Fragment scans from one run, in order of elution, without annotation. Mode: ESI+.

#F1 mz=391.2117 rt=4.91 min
121.1023 7
239.1253 8
373.1935 7
391.2119 100

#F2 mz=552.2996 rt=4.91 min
104.1077 19
129.1054 8
145.1040 6
184.0748 100
185.0775 7
213.1114 14
215.1336 8
253.1522 8
301.2152 10
375.2554 9
393.2768 8
516.3099 11
518.2908 6
534.3207 10

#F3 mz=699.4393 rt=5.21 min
247.0875 5
351.1890 7
353.2324 24
354.2384 6
367.1772 7
367.2112 15
369.1971 100
370.1998 22
371.1897 4
373.2007 6
375.2084 6
387.2077 56
388.2073 12
699.4385 14

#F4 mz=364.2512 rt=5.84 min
220.1673 5
234.1868 7
272.2390 30
273.2388 7
290.2491 18
300.2355 41
301.2377 12
318.2447 100
319.2481 27
328.2286 21
346.2374 54
347.2415 14
349.2754 5
364.2517 27

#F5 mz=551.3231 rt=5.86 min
104.1061 5
129.1044 11
184.0742 7
193.1214 7
241.1095 100
242.1112 18
293.2124 11
311.2213 6

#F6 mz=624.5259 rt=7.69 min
393.9706 2
455.9874 2
475.9912 2
477.9903 5
540.0060 12
558.0168 4
622.0284 100

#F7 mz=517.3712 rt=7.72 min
184.0728 5
515.3737 4
517.3721 100

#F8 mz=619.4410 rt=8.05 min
289.9378 6
331.9552 14
393.9725 24
395.9654 8
413.9779 10
415.9670 7
455.9884 15
457.9831 6
475.9915 19
477.9895 42
540.0055 100
541.0114 6
558.0138 33
619.4405 83

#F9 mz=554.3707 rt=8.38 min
135.0054 5
554.3725 100

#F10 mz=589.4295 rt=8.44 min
135.0039 8
587.5500 41
589.4301 100

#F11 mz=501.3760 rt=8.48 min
315.1873 3
499.3604 4
501.3759 100

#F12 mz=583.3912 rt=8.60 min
134.9999 5
583.3923 100

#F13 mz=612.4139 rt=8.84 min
135.0047 3
612.4127 100

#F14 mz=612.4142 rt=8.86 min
135.0038 4
612.4149 100

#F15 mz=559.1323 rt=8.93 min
301.0624 5
559.1315 100

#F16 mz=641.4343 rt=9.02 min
244.9835 5
641.4380 100

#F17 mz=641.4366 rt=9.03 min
135.0028 7
389.2487 4
641.4360 100

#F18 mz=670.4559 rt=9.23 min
135.0009 6
670.4566 100

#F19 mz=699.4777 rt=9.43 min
226.9524 5
699.4754 100

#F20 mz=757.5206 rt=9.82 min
125.0014 4
184.0737 100
346.7864 5
757.5161 59

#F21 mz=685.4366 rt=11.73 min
685.4368 100

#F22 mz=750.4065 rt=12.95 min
135.0038 5
158.9629 6
216.9249 4
226.9541 8
270.9801 9
544.9214 4
693.3530 6
709.3784 100
710.3857 60
711.3811 45
712.3829 14
713.3815 5

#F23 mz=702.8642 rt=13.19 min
90.9763 9
158.9651 25
200.9511 3
226.9519 100
227.9528 5
280.8982 2
291.9029 3
294.9373 3
362.9276 11
430.8434 2
430.9172 7

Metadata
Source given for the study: food metagenome
MS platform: maXis
Extract: ethanol
Method: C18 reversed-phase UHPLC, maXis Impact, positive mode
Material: beef
Dataset: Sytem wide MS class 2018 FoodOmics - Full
